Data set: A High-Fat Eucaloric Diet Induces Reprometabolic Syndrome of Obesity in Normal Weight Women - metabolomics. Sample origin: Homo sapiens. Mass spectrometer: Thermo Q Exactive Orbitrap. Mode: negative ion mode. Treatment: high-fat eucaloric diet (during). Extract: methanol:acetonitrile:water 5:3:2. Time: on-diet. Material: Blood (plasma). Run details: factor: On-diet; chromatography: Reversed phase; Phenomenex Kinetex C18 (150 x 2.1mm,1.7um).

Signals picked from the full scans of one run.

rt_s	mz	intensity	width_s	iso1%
155	253.104	8.7e4	2	-
155	614.358	8.6e4	8	-
155	221.104	8.3e4	2	-
155	206.104	7.4e4	3	-
156	135.074	7.9e4	4	-
156	113.071	7.8e4	4	-
156	175.081	6.8e4	5	-
156	215.009	9.5e4	7	-
156	168.077	8.6e4	4	-
156	534.355	1.1e5	34	-
157	299.259	1.6e5	8	-
157	129.091	7.1e4	5	-
157	271.095	6.3e4	3	-
158	633.529	1.2e5	1	-
158	146.024	7.1e4	3	-
158	671.351	6.9e4	4	-
158	724.530	6.2e4	3	-
158	273.207	1.9e5	2	-
158	635.475	1.0e5	1	-
158	116.924	3.0e5	10	-
158	295.189	2.2e5	2	-
158	205.966	1.4e5	24	-
158	194.905	1.1e5	16	-
158	701.594	9.2e4	10	-
158	137.891	7.7e4	4	-
158	93.824	5.8e4	3	-
159	311.296	2.6e5	5	-
159	184.915	1.2e5	12	-
159	375.319	1.1e5	3	-
159	214.859	8.7e4	4	-
159	101.023	7.1e4	5	-
159	429.214	7.1e4	4	-
159	201.906	7.0e4	5	-
159	217.120	1.0e5	7	-
159	149.035	9.9e4	3	-
159	213.097	1.2e5	27	-
159	188.082	1.0e5	25	-
159	295.143	1.0e5	4	-
159	212.069	9.2e4	15	-
159	240.108	9.0e4	3	-
159	344.138	7.2e4	2	-
160	299.223	1.8e5	2	-
160	185.065	1.1e5	6	-
160	271.095	7.6e4	2	-
160	206.076	6.8e4	4	-
160	121.003	6.8e4	2	-
160	583.513	2.2e5	2	-
160	211.098	9.6e4	4	-
160	265.096	9.4e4	11	-
160	273.111	8.4e4	10	-
160	239.068	8.0e4	5	-
161	108.046	9.5e4	3	-
161	84.020	8.1e4	4	-
161	212.077	7.5e4	3	-
161	255.136	6.9e4	4	-
161	239.060	2.0e5	3	-
161	217.109	8.3e4	3	-
161	101.034	8.7e4	26	-
162	161.913	1.7e5	17	-
162	242.116	2.9e5	10	-
162	246.100	1.4e5	36	-
162	224.069	1.1e5	2	-
162	232.120	9.7e4	11	-
162	253.096	9.7e4	16	-
162	112.998	7.3e4	4	-
162	72.008	7.2e4	2	-
162	244.120	9.8e4	16	-
162	172.087	9.1e4	5	-
162	201.906	8.0e4	6	-
162	139.069	7.8e4	3	-
162	206.104	7.5e4	3	-
163	135.894	2.8e5	16	-
163	361.236	2.6e5	2	-
163	429.213	1.2e5	5	-
163	312.172	9.6e4	31	-
163	113.071	9.0e4	3	-
163	329.249	3.0e5	2	-
163	160.934	2.5e5	15	-
163	69.808	1.9e5	2	-
163	419.151	1.4e5	2	-
163	132.899	1.3e5	14	-
163	238.110	1.4e5	8	-
163	332.138	1.4e5	17	-
163	389.283	1.2e5	27	-
163	186.066	1.1e5	7	-
163	211.081	1.1e5	13	-
163	185.070	9.9e4	7	-
163	203.068	9.8e4	6	-
163	228.125	9.0e4	5	-
163	221.104	9.0e4	5	-
163	136.070	8.1e4	8	-
164	199.062	1.7e5	7	-
164	838.539	1.4e5	37	-
164	245.116	1.4e5	11	-
164	168.077	1.0e5	11	-
164	614.359	1.5e5	13	-
164	256.846	1.5e5	21	-
164	471.263	1.1e5	5	-
164	701.595	9.8e4	17	-
164	214.859	9.7e4	6	-
164	389.331	8.6e4	6	-
164	463.343	8.5e4	2	-
164	112.039	7.7e4	2	-
164	93.824	5.7e4	3	-
165	375.319	1.3e5	2	-
165	378.293	2.0e5	32	-
165	178.072	1.4e5	53	-
165	285.111	8.4e4	10	-
165	137.891	8.3e4	6	-
165	139.069	8.0e4	5	-
165	205.109	7.5e4	3	-
165	375.262	6.3e4	3	-
165	184.915	1.0e5	10	-
165	75.007	8.2e4	4	-
165	185.066	7.0e4	4	-
165	116.034	6.1e4	3	-
166	110.023	8.7e4	13	-
166	113.071	9.8e4	6	-
166	100.003	9.6e4	14	-
166	447.349	7.9e4	5	-
166	228.108	7.4e4	6	-
166	108.046	6.0e4	3	-
167	139.061	9.2e4	8	-
167	172.087	7.5e4	4	-
168	389.289	8.9e4	16	-
168	334.154	6.1e4	3	-
168	255.136	7.5e4	2	-
168	108.046	6.3e4	1	-
168	175.081	6.0e4	2	-
168	83.026	5.8e4	2	-
169	118.003	1.0e5	5	-
170	217.854	1.6e5	20	-
170	132.899	1.2e5	3	-
170	101.059	6.5e4	7	-
170	240.108	6.3e4	2	-
170	116.893	6.2e4	3	-
170	392.283	9.7e4	6	-
170	803.565	9.4e4	15	-
170	455.269	6.4e4	2	-
170	341.270	1.6e5	8	-
170	688.582	7.6e4	7	-
170	207.105	6.9e4	10	-
170	194.905	6.7e4	2	-
171	185.065	9.0e4	6	-
171	224.069	7.3e4	4	-
171	116.923	2.9e5	9	-
171	175.081	1.1e5	7	-
171	178.081	1.0e5	7	-
171	231.088	1.0e5	13	-
171	212.057	1.0e5	16	-
171	186.086	9.4e4	4	-
171	295.143	9.4e4	3	-
171	135.074	9.3e4	4	-
171	221.104	8.0e4	5	-
171	156.030	7.0e4	3	-
172	331.265	3.0e5	2	-
172	789.528	2.7e5	38	-
172	108.046	1.2e5	7	-
172	155.045	9.2e4	5	-
172	128.024	8.7e4	3	-
172	449.295	7.9e4	6	-
172	101.023	7.5e4	6	-
172	186.066	7.1e4	4	-
172	858.526	6.0e4	2	-
172	234.099	6.5e4	6	-
173	389.331	7.2e4	3	-
173	447.348	1.2e5	9	-
173	139.069	9.7e4	6	-
173	839.543	9.7e4	12	-
173	96.044	9.6e4	5	-
173	724.530	9.4e4	18	-
173	320.138	8.4e4	4	-
174	217.073	1.5e5	7	-
174	163.025	1.3e5	5	-
174	220.084	1.2e5	23	-
174	145.014	1.0e5	2	-
174	144.019	9.0e4	7	-
174	671.351	8.9e4	2	-
174	862.433	7.7e4	6	-
174	768.546	2.6e5	37	-
174	890.465	1.3e5	24	-
174	227.201	8.4e4	5	-
174	271.095	7.8e4	4	-
174	539.432	3.0e5	2	34
174	403.325	1.9e5	61	-
174	594.375	6.7e4	2	-
175	116.962	9.4e4	7	-
175	83.026	7.7e4	2	-
175	116.934	7.4e4	3	-
175	119.035	3.3e5	1	-
175	112.039	9.3e4	10	-
175	201.957	9.0e4	2	-
176	392.309	1.6e5	42	-
176	153.030	5.6e4	1	-
176	96.019	8.0e4	2	-
176	126.066	7.5e4	8	-
176	228.125	5.9e4	3	-
177	793.551	1.2e5	22	-
177	85.173	7.6e4	10	-
177	389.275	7.2e4	3	-
